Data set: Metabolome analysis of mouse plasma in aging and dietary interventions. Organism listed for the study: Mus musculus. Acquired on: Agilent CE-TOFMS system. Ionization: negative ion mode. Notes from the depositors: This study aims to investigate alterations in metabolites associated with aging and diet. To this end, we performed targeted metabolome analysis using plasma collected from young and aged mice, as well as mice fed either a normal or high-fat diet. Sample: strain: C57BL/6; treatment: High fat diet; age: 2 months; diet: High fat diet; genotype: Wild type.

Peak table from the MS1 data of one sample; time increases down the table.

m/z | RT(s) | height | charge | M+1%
61.709 | 84 | 1.5e3 | - | -
60.166 | 85 | 6.7e3 | - | -
120.894 | 85 | 2.5e3 | - | -
194.984 | 85 | 2.5e3 | - | -
119.968 | 86 | 6.9e3 | - | -
77.023 | 87 | 1.4e3 | - | -
60.944 | 88 | 2.5e3 | - | -
194.989 | 89 | 2.3e3 | - | -
60.188 | 90 | 6.6e3 | - | -
60.600 | 90 | 3.5e3 | - | -
92.313 | 90 | 3.4e3 | - | -
106.021 | 90 | 2.2e3 | - | -
61.376 | 90 | 2.1e3 | - | -
61.559 | 90 | 1.7e3 | - | -
60.166 | 91 | 6.9e3 | - | -
60.247 | 91 | 5.7e3 | - | -
60.351 | 92 | 4.7e3 | - | -
60.527 | 92 | 3.7e3 | - | -
61.226 | 92 | 2.2e3 | - | -
92.526 | 92 | 2.0e3 | - | -
118.438 | 92 | 1.9e3 | - | -
121.945 | 92 | 1.3e3 | - | -
92.380 | 93 | 2.7e3 | - | -
118.540 | 93 | 2.0e3 | - | -
121.720 | 94 | 1.5e3 | - | -
89.024 | 94 | 1.4e3 | - | -
120.753 | 94 | 2.9e3 | - | -
61.600 | 95 | 1.7e3 | - | -
60.840 | 96 | 2.7e3 | - | -
62.029 | 96 | 2.5e3 | - | -
122.036 | 96 | 2.9e3 | - | -
92.291 | 97 | 3.4e3 | - | -
106.025 | 97 | 2.2e3 | - | -
60.184 | 98 | 6.7e3 | - | -
134.047 | 98 | 2.5e3 | - | -
61.782 | 98 | 1.4e3 | - | -
134.043 | 98 | 2.7e3 | - | -
124.039 | 99 | 4.0e3 | - | -
123.993 | 99 | 2.3e3 | - | -
92.447 | 100 | 2.3e3 | - | -
118.933 | 100 | 1.7e3 | - | -
92.705 | 100 | 1.4e3 | - | -
119.987 | 100 | 6.1e3 | - | -
92.368 | 100 | 3.3e3 | - | -
92.559 | 100 | 1.8e3 | - | -
65.998 | 100 | 1.4e3 | - | -
58.937 | 101 | 4.4e3 | - | -
61.308 | 102 | 2.1e3 | - | -
118.894 | 102 | 1.5e3 | - | -
58.971 | 103 | 4.3e3 | - | -
120.996 | 103 | 2.4e3 | - | -
121.791 | 104 | 1.4e3 | - | -
60.636 | 104 | 3.4e3 | - | -
61.609 | 104 | 1.6e3 | - | -
92.682 | 104 | 1.4e3 | - | -
92.224 | 105 | 4.3e3 | - | -
194.988 | 105 | 2.2e3 | - | -
121.547 | 106 | 1.7e3 | - | -
58.941 | 107 | 4.5e3 | - | -
60.672 | 107 | 3.1e3 | - | -
121.701 | 107 | 1.5e3 | - | -
61.263 | 108 | 2.2e3 | - | -
89.027 | 108 | 1.4e3 | - | -
60.378 | 108 | 4.7e3 | - | -
58.847 | 108 | 4.1e3 | - | -
118.818 | 108 | 1.6e3 | - | -
119.898 | 109 | 7.4e3 | - | -
92.497 | 109 | 2.1e3 | - | -
60.545 | 110 | 3.7e3 | - | -
120.984 | 110 | 2.4e3 | - | -
91.034 | 110 | 1.9e3 | - | -
61.417 | 110 | 1.8e3 | - | -
121.175 | 110 | 2.4e3 | - | -
121.444 | 110 | 1.9e3 | - | -
61.883 | 110 | 1.4e3 | - | -
122.045 | 112 | 2.5e3 | - | -
682.030 | 112 | 1.6e3 | - | -
121.534 | 113 | 1.7e3 | - | -
120.210 | 114 | 6.7e3 | - | -
92.520 | 114 | 2.1e3 | - | -
61.728 | 114 | 1.4e3 | - | -
62.033 | 115 | 2.5e3 | - | -
124.036 | 116 | 3.3e3 | - | -
61.372 | 116 | 2.0e3 | - | -
120.887 | 116 | 2.5e3 | - | -
92.224 | 117 | 4.3e3 | - | -
58.941 | 118 | 4.3e3 | - | -
92.336 | 118 | 3.2e3 | - | -
77.022 | 118 | 1.6e3 | - | -
60.184 | 118 | 6.8e3 | - | -
62.066 | 118 | 1.4e3 | - | -
92.380 | 119 | 2.7e3 | - | -
94.991 | 119 | 1.5e3 | - | -
120.383 | 120 | 4.6e3 | - | -
118.009 | 121 | 1.7e3 | - | -
92.587 | 121 | 1.7e3 | - | -
60.745 | 122 | 2.9e3 | - | -
61.440 | 122 | 1.9e3 | - | -
61.372 | 122 | 1.9e3 | - | -
123.993 | 122 | 2.2e3 | - | -
119.891 | 123 | 7.6e3 | - | -
106.024 | 123 | 2.3e3 | - | -
61.591 | 124 | 1.6e3 | - | -
59.886 | 124 | 8.2e3 | - | -
58.971 | 124 | 4.4e3 | - | -
60.781 | 124 | 2.9e3 | - | -
120.945 | 124 | 2.5e3 | - | -
118.084 | 124 | 1.9e3 | - | -
124.039 | 125 | 3.5e3 | - | -
58.909 | 126 | 4.0e3 | - | -
61.563 | 126 | 1.7e3 | - | -
61.682 | 126 | 1.6e3 | - | -
120.446 | 126 | 4.4e3 | - | -
62.028 | 126 | 2.7e3 | - | -
61.463 | 126 | 1.9e3 | - | -
61.499 | 126 | 1.9e3 | - | -
61.888 | 127 | 1.4e3 | - | -
94.016 | 128 | 4.9e3 | - | -
60.867 | 128 | 2.6e3 | - | -
77.024 | 128 | 1.7e3 | - | -
65.998 | 128 | 1.4e3 | - | -
121.367 | 128 | 2.0e3 | - | -
62.032 | 129 | 2.5e3 | - | -
58.497 | 129 | 2.2e3 | - | -
121.303 | 129 | 2.1e3 | - | -
682.031 | 129 | 1.5e3 | - | -
60.166 | 130 | 6.8e3 | - | -
58.669 | 130 | 4.0e3 | - | -
118.065 | 130 | 1.8e3 | - | -
61.847 | 130 | 1.4e3 | - | -
58.842 | 131 | 4.2e3 | - | -
121.406 | 131 | 1.9e3 | - | -
118.148 | 131 | 1.9e3 | - | -
60.184 | 132 | 6.7e3 | - | -
134.044 | 132 | 2.8e3 | - | -
194.989 | 132 | 2.9e3 | - | -
60.853 | 132 | 2.7e3 | - | -
123.989 | 132 | 2.2e3 | - | -
92.705 | 132 | 1.4e3 | - | -
124.036 | 133 | 3.6e3 | - | -
121.175 | 134 | 2.3e3 | - | -
121.778 | 134 | 1.5e3 | - | -
122.043 | 135 | 2.7e3 | - | -
61.317 | 135 | 2.0e3 | - | -
60.704 | 136 | 3.3e3 | - | -
61.140 | 136 | 2.4e3 | - | -
58.937 | 136 | 4.4e3 | - | -
62.089 | 136 | 1.4e3 | - | -
121.252 | 137 | 2.2e3 | - | -
121.727 | 137 | 1.5e3 | - | -
94.018 | 138 | 4.4e3 | - | -
60.645 | 138 | 3.4e3 | - | -
61.190 | 138 | 2.3e3 | - | -
118.837 | 138 | 1.6e3 | - | -
194.984 | 139 | 2.4e3 | - | -
92.671 | 140 | 1.5e3 | - | -
94.992 | 140 | 1.4e3 | - | -
120.562 | 140 | 3.5e3 | - | -
91.034 | 140 | 2.6e3 | - | -
92.447 | 140 | 2.2e3 | - | -
61.326 | 140 | 1.9e3 | - | -
120.856 | 141 | 2.7e3 | - | -
121.804 | 141 | 1.4e3 | - | -
58.673 | 142 | 4.1e3 | - | -
60.917 | 142 | 2.6e3 | - | -
58.480 | 142 | 2.1e3 | - | -
61.426 | 142 | 1.8e3 | - | -
121.457 | 142 | 1.7e3 | - | -
121.553 | 142 | 1.7e3 | - | -
61.281 | 143 | 2.1e3 | - | -
118.691 | 143 | 1.7e3 | - | -
120.280 | 144 | 5.3e3 | - | -
118.615 | 144 | 1.8e3 | - | -
72.993 | 144 | 1.4e3 | - | -
194.989 | 145 | 2.4e3 | - | -
118.097 | 145 | 1.9e3 | - | -
61.504 | 145 | 1.7e3 | - | -
65.999 | 146 | 1.4e3 | - | -
120.977 | 146 | 2.5e3 | - | -
121.175 | 147 | 2.4e3 | - | -
123.989 | 147 | 2.2e3 | - | -
61.778 | 147 | 1.5e3 | - | -
122.041 | 148 | 2.9e3 | - | -
118.242 | 148 | 2.1e3 | - | -
92.548 | 148 | 1.8e3 | - | -
94.991 | 148 | 1.6e3 | - | -
59.922 | 149 | 7.9e3 | - | -
92.218 | 149 | 4.4e3 | - | -
58.718 | 149 | 4.3e3 | - | -
92.335 | 149 | 3.3e3 | - | -
120.753 | 149 | 2.8e3 | - | -
61.117 | 149 | 2.5e3 | - | -
61.897 | 149 | 1.5e3 | - | -
121.843 | 149 | 1.4e3 | - | -
120.626 | 150 | 3.3e3 | - | -
61.700 | 150 | 1.5e3 | - | -
92.162 | 150 | 6.2e3 | - | -
92.190 | 150 | 4.9e3 | - | -
60.184 | 151 | 6.6e3 | - | -
120.478 | 151 | 4.0e3 | - | -
121.240 | 151 | 2.1e3 | - | -
118.933 | 152 | 1.8e3 | - | -
122.036 | 153 | 2.7e3 | - | -
121.637 | 153 | 1.7e3 | - | -
59.891 | 154 | 8.3e3 | - | -
120.990 | 154 | 2.4e3 | - | -
94.018 | 154 | 4.1e3 | - | -
92.268 | 154 | 3.7e3 | - | -
60.963 | 154 | 2.5e3 | - | -
61.445 | 154 | 2.0e3 | - | -
60.473 | 155 | 4.2e3 | - | -
58.518 | 155 | 2.4e3 | - | -
121.284 | 155 | 2.2e3 | - | -
118.109 | 155 | 1.9e3 | - | -
61.691 | 155 | 1.5e3 | - | -
61.838 | 155 | 1.3e3 | - | -
58.856 | 156 | 4.0e3 | - | -
60.799 | 156 | 2.9e3 | - | -
118.927 | 156 | 1.7e3 | - | -
117.964 | 156 | 1.5e3 | - | -
60.202 | 157 | 6.3e3 | - | -
61.112 | 157 | 2.8e3 | - | -
118.742 | 157 | 1.7e3 | - | -
96.973 | 157 | 1.6e3 | - | -
61.354 | 158 | 2.1e3 | - | -
92.190 | 160 | 4.8e3 | - | -
92.291 | 160 | 3.4e3 | - | -
94.991 | 160 | 1.7e3 | - | -
92.313 | 160 | 3.4e3 | - | -
60.790 | 161 | 2.8e3 | - | -
62.027 | 161 | 2.5e3 | - | -
194.989 | 161 | 2.3e3 | - | -
121.688 | 161 | 1.5e3 | - | -
120.465 | 162 | 4.3e3 | - | -
118.932 | 162 | 1.7e3 | - | -
120.172 | 162 | 7.3e3 | - | -
60.292 | 162 | 5.3e3 | - | -
121.662 | 162 | 1.6e3 | - | -
60.677 | 163 | 3.4e3 | - | -
122.041 | 163 | 3.1e3 | - | -
294.982 | 163 | 2.0e3 | - | -
92.162 | 164 | 5.9e3 | - | -
61.231 | 164 | 2.2e3 | - | -
58.491 | 164 | 2.2e3 | - | -
61.819 | 164 | 1.4e3 | - | -
60.166 | 165 | 6.7e3 | - | -
77.022 | 165 | 1.6e3 | - | -
60.251 | 166 | 5.8e3 | - | -
118.350 | 166 | 1.9e3 | - | -
194.984 | 167 | 2.2e3 | - | -
118.565 | 167 | 1.7e3 | - | -
92.246 | 168 | 4.1e3 | - | -
120.536 | 168 | 3.7e3 | - | -
119.886 | 168 | 7.6e3 | - | -
61.089 | 168 | 3.1e3 | - | -
92.531 | 168 | 1.9e3 | - | -
121.958 | 168 | 1.4e3 | - | -
119.923 | 170 | 6.9e3 | - | -
60.184 | 170 | 6.5e3 | - | -
60.328 | 170 | 5.0e3 | - | -
121.374 | 170 | 1.9e3 | - | -
118.964 | 170 | 1.7e3 | - | -
61.573 | 171 | 1.6e3 | - | -
58.941 | 172 | 4.5e3 | - | -
58.918 | 172 | 4.0e3 | - | -
121.342 | 172 | 1.9e3 | - | -
118.451 | 172 | 1.9e3 | - | -
121.598 | 172 | 1.6e3 | - | -
61.957 | 172 | 1.3e3 | - | -
92.162 | 173 | 6.4e3 | - | -
60.582 | 173 | 3.7e3 | - | -
91.036 | 173 | 2.0e3 | - | -
121.707 | 174 | 1.6e3 | - | -
92.196 | 174 | 4.8e3 | - | -
194.983 | 174 | 2.2e3 | - | -
89.027 | 174 | 1.5e3 | - | -
77.022 | 175 | 1.6e3 | - | -
61.563 | 175 | 1.6e3 | - | -
72.995 | 175 | 1.5e3 | - | -
60.292 | 176 | 5.1e3 | - | -
58.816 | 176 | 4.1e3 | - | -
61.253 | 176 | 2.2e3 | - | -
73.030 | 177 | 1.5e3 | - | -
61.746 | 177 | 1.5e3 | - | -
120.408 | 177 | 4.5e3 | - | -
194.989 | 177 | 2.1e3 | - | -
118.040 | 177 | 1.8e3 | - | -
119.930 | 178 | 6.8e3 | - | -
120.319 | 178 | 5.2e3 | - | -
682.030 | 178 | 1.7e3 | - | -
61.390 | 179 | 1.9e3 | - | -
61.472 | 179 | 1.7e3 | - | -
60.401 | 179 | 4.6e3 | - | -
58.673 | 179 | 4.2e3 | - | -
124.036 | 179 | 3.1e3 | - | -
118.933 | 179 | 1.9e3 | - | -
58.865 | 181 | 4.0e3 | - | -
106.021 | 181 | 2.2e3 | - | -
121.977 | 181 | 1.3e3 | - | -
194.983 | 182 | 2.5e3 | - | -
118.009 | 182 | 1.8e3 | - | -
92.396 | 183 | 2.7e3 | - | -
121.515 | 183 | 1.8e3 | - | -
119.962 | 184 | 6.6e3 | - | -
92.190 | 184 | 4.9e3 | - | -
62.066 | 184 | 1.5e3 | - | -
61.897 | 184 | 1.4e3 | - | -
120.383 | 185 | 4.6e3 | - | -
120.172 | 185 | 7.3e3 | - | -
92.313 | 185 | 3.3e3 | - | -
60.419 | 188 | 4.5e3 | - | -
61.176 | 188 | 2.7e3 | - | -
121.432 | 188 | 1.9e3 | - | -
61.664 | 188 | 1.4e3 | - | -
58.856 | 189 | 4.2e3 | - | -
60.712 | 189 | 3.4e3 | - | -
121.598 | 189 | 1.7e3 | - | -
60.844 | 189 | 2.7e3 | - | -
118.071 | 189 | 1.9e3 | - | -
118.698 | 189 | 1.7e3 | - | -
118.831 | 189 | 1.7e3 | - | -
58.549 | 190 | 3.2e3 | - | -
60.908 | 190 | 2.7e3 | - | -
92.514 | 190 | 2.0e3 | - | -
61.618 | 190 | 1.6e3 | - | -
120.740 | 191 | 3.2e3 | - | -
92.447 | 191 | 2.5e3 | - | -
118.362 | 191 | 2.0e3 | - | -
60.166 | 192 | 6.8e3 | - | -
92.336 | 192 | 3.2e3 | - | -
60.917 | 193 | 2.4e3 | - | -
60.251 | 193 | 6.0e3 | - | -
61.226 | 193 | 2.2e3 | - | -
92.313 | 194 | 3.4e3 | - | -
92.554 | 194 | 1.9e3 | - | -
66.002 | 194 | 1.5e3 | - | -
92.727 | 194 | 1.4e3 | - | -
120.804 | 195 | 2.7e3 | - | -
120.408 | 195 | 4.3e3 | - | -
118.837 | 195 | 1.7e3 | - | -
118.400 | 196 | 1.9e3 | - | -
58.515 | 197 | 2.4e3 | - | -
121.444 | 197 | 1.9e3 | - | -
682.024 | 197 | 1.7e3 | - | -
121.637 | 198 | 1.6e3 | - | -
92.291 | 199 | 3.5e3 | - | -
118.324 | 199 | 2.1e3 | - | -
61.445 | 199 | 1.8e3 | - | -
61.668 | 199 | 1.5e3 | - | -
121.823 | 199 | 1.4e3 | - | -
59.931 | 200 | 7.7e3 | - | -
60.392 | 200 | 4.6e3 | - | -
120.440 | 200 | 4.2e3 | - | -
58.713 | 200 | 4.1e3 | - | -
60.319 | 201 | 5.2e3 | - | -
61.262 | 201 | 2.1e3 | - | -
119.930 | 201 | 7.0e3 | - | -
120.990 | 201 | 2.4e3 | - | -
61.354 | 201 | 2.0e3 | - | -
61.861 | 201 | 1.4e3 | - | -
60.409 | 203 | 4.5e3 | - | -
122.036 | 203 | 2.7e3 | - | -
120.894 | 203 | 2.5e3 | - | -
62.024 | 203 | 2.4e3 | - | -
121.278 | 203 | 2.2e3 | - | -
120.779 | 204 | 2.9e3 | - | -
106.021 | 204 | 2.0e3 | - | -
61.618 | 204 | 1.6e3 | - | -
117.940 | 204 | 1.5e3 | - | -
60.166 | 207 | 6.8e3 | - | -
61.144 | 207 | 2.5e3 | - | -
120.172 | 207 | 7.5e3 | - | -
60.184 | 207 | 6.8e3 | - | -
94.016 | 207 | 4.9e3 | - | -
60.776 | 207 | 2.9e3 | - | -
61.167 | 207 | 2.4e3 | - | -
58.758 | 208 | 4.1e3 | - | -
123.993 | 209 | 2.3e3 | - | -
61.190 | 211 | 2.3e3 | - | -
61.426 | 211 | 2.0e3 | - | -
92.671 | 211 | 1.4e3 | - | -
118.009 | 211 | 1.7e3 | - | -
120.715 | 212 | 3.1e3 | - | -
92.224 | 213 | 4.4e3 | - | -
121.406 | 213 | 1.9e3 | - | -
118.761 | 213 | 1.7e3 | - | -
120.408 | 214 | 4.4e3 | - | -
124.040 | 214 | 3.3e3 | - | -
92.358 | 214 | 3.0e3 | - | -
123.993 | 214 | 2.0e3 | - | -
92.587 | 214 | 1.6e3 | - | -
61.094 | 215 | 3.1e3 | - | -
61.117 | 217 | 2.6e3 | - | -
118.717 | 217 | 1.7e3 | - | -
58.856 | 217 | 4.1e3 | - | -
118.273 | 217 | 1.9e3 | - | -
94.991 | 217 | 1.5e3 | - | -
60.817 | 219 | 2.8e3 | - | -
106.025 | 219 | 2.3e3 | - | -
118.185 | 220 | 1.9e3 | - | -
